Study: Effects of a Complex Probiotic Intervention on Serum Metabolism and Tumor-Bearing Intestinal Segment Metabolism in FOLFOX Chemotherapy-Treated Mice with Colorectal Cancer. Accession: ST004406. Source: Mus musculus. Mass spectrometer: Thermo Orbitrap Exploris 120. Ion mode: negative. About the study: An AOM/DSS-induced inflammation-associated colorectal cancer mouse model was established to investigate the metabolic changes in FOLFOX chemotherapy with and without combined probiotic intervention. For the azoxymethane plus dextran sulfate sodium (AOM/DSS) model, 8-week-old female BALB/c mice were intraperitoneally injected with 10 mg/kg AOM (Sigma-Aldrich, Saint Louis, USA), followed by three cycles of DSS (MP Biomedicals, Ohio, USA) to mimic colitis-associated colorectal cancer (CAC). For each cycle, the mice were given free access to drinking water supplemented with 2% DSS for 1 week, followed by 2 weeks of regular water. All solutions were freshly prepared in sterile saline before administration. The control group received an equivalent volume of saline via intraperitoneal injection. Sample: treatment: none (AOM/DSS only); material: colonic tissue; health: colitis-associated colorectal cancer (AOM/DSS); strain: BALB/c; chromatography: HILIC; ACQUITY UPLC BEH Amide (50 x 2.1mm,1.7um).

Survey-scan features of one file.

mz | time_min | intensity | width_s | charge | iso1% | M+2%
649.123 | 0.21 | 2.3e6 | 3 | - | - | -
183.004 | 0.21 | 2.0e6 | 4 | - | - | -
381.230 | 0.22 | 2.2e6 | 4 | - | - | -
230.012 | 0.22 | 2.0e6 | 3 | - | - | -
333.006 | 0.22 | 1.8e6 | 2 | - | - | -
549.286 | 0.22 | 1.8e6 | 4 | - | - | -
563.280 | 0.22 | 1.2e6 | 2 | - | - | -
363.016 | 0.22 | 9.2e5 | 3 | - | - | -
190.981 | 0.22 | 8.4e5 | 4 | - | - | -
252.072 | 0.23 | 1.7e6 | 3 | - | - | -
307.157 | 0.23 | 1.5e6 | 4 | - | - | -
505.297 | 0.23 | 1.5e6 | 3 | - | - | -
509.329 | 0.23 | 1.4e6 | 3 | - | - | -
439.214 | 0.23 | 1.1e6 | 3 | - | - | -
353.214 | 0.23 | 1.0e6 | 3 | - | - | -
379.120 | 0.23 | 9.8e5 | 3 | - | - | -
351.016 | 0.23 | 8.8e5 | 4 | - | - | -
230.996 | 0.23 | 6.7e5 | 3 | - | - | -
229.017 | 0.23 | 5.7e5 | 4 | - | - | -
323.167 | 0.24 | 1.6e6 | 4 | - | - | -
309.152 | 0.24 | 1.6e6 | 3 | - | - | -
483.313 | 0.24 | 1.0e6 | 3 | - | - | -
367.047 | 0.24 | 6.3e5 | 2 | - | - | -
560.433 | 0.25 | 2.3e6 | 3 | - | - | -
188.001 | 0.25 | 2.2e6 | 3 | - | - | -
338.041 | 0.25 | 1.6e6 | 4 | - | - | -
167.038 | 0.25 | 1.5e6 | 3 | - | - | -
240.057 | 0.25 | 1.3e6 | 7 | - | - | -
261.006 | 0.25 | 1.3e6 | 3 | - | - | -
247.027 | 0.25 | 1.3e6 | 4 | - | - | -
218.945 | 0.25 | 1.0e6 | 3 | - | - | -
231.032 | 0.25 | 7.2e5 | 3 | - | - | -
236.095 | 0.27 | 2.3e6 | 3 | - | - | -
367.084 | 0.27 | 2.2e6 | 3 | - | - | -
395.115 | 0.27 | 1.3e6 | 3 | - | - | -
235.063 | 0.27 | 8.9e5 | 4 | - | - | -
276.017 | 0.27 | 5.9e5 | 3 | - | - | -
567.262 | 0.28 | 2.3e6 | 3 | - | - | -
413.162 | 0.28 | 2.2e6 | 3 | - | - | -
397.167 | 0.28 | 2.0e6 | 3 | - | - | -
325.037 | 0.28 | 1.6e6 | 3 | - | - | -
427.177 | 0.28 | 1.3e6 | 2 | - | - | -
565.246 | 0.28 | 1.3e6 | 2 | - | - | -
82.954 | 0.28 | 1.2e6 | 3 | - | - | -
276.028 | 0.28 | 9.4e5 | 8 | - | - | -
75.008 | 0.29 | 1.6e6 | 3 | - | - | -
555.298 | 0.29 | 1.5e6 | 3 | - | - | -
720.489 | 0.30 | 2.2e6 | 3 | - | - | -
683.523 | 0.30 | 1.8e6 | 8 | - | - | -
681.508 | 0.30 | 1.6e6 | 8 | - | - | -
297.278 | 0.31 | 1.9e6 | 4 | - | - | -
269.211 | 0.31 | 1.8e6 | 3 | - | - | -
75.808 | 0.31 | 1.7e6 | 2 | - | - | -
70.312 | 0.31 | 1.2e6 | 4 | - | - | -
230.996 | 0.32 | 2.3e6 | 3 | - | - | -
361.235 | 0.32 | 1.7e6 | 3 | - | - | -
657.510 | 0.32 | 1.3e6 | 5 | - | - | -
511.302 | 0.32 | 1.3e6 | 3 | - | - | -
604.361 | 0.32 | 1.3e6 | 4 | - | - | -
319.263 | 0.32 | 6.4e5 | 3 | - | - | -
337.235 | 0.33 | 1.8e6 | 4 | - | - | -
507.256 | 0.33 | 1.6e6 | 6 | - | - | -
379.224 | 0.33 | 1.2e6 | 3 | - | - | -
98.024 | 0.33 | 8.3e5 | 18 | - | - | -
353.209 | 0.33 | 8.0e5 | 6 | - | - | -
388.209 | 0.34 | 1.4e6 | 4 | - | - | -
140.968 | 0.34 | 1.2e6 | 2 | - | - | -
401.233 | 0.34 | 8.6e5 | 5 | - | - | -
154.036 | 0.34 | 6.9e5 | 4 | - | - | -
249.006 | 0.34 | 6.9e5 | 3 | - | - | -
366.225 | 0.34 | 5.4e5 | 4 | - | - | -
375.219 | 0.35 | 2.2e6 | 5 | - | - | -
376.102 | 0.35 | 1.3e6 | 4 | - | - | -
363.016 | 0.35 | 1.1e6 | 3 | - | - | -
404.182 | 0.35 | 1.1e6 | 3 | - | - | -
459.257 | 0.35 | 9.5e5 | 9 | - | - | -
623.441 | 0.35 | 7.9e5 | 3 | - | - | -
343.264 | 0.35 | 5.5e5 | 4 | - | - | -
582.457 | 0.35 | 5.4e5 | 3 | - | - | -
629.453 | 0.36 | 2.1e6 | 5 | 1 | 46 | -
823.544 | 0.36 | 2.1e6 | 4 | 1 | 56 | -
255.245 | 0.36 | 1.9e6 | 4 | - | - | -
135.970 | 0.36 | 1.5e6 | 5 | - | - | -
339.208 | 0.36 | 1.5e6 | 3 | - | - | -
241.020 | 0.36 | 1.5e6 | 5 | - | - | -
183.048 | 0.36 | 1.4e6 | 5 | - | - | -
501.248 | 0.36 | 1.4e6 | 7 | - | - | -
363.207 | 0.36 | 1.3e6 | 5 | - | - | -
653.452 | 0.36 | 1.3e6 | 3 | - | - | -
313.107 | 0.36 | 1.2e6 | 3 | - | - | -
499.199 | 0.36 | 1.1e6 | 3 | - | - | -
645.427 | 0.36 | 9.8e5 | 3 | - | - | -
844.517 | 0.36 | 7.8e5 | 3 | - | - | -
606.457 | 0.36 | 7.5e5 | 4 | - | - | -
423.219 | 0.36 | 6.7e5 | 3 | - | - | -
194.996 | 0.36 | 6.4e5 | 3 | - | - | -
791.483 | 0.36 | 5.2e5 | 3 | - | - | -
133.991 | 0.38 | 2.2e6 | 5 | - | - | -
440.279 | 0.38 | 2.1e6 | 3 | 1 | 42 | -
273.076 | 0.38 | 1.9e6 | 3 | - | - | -
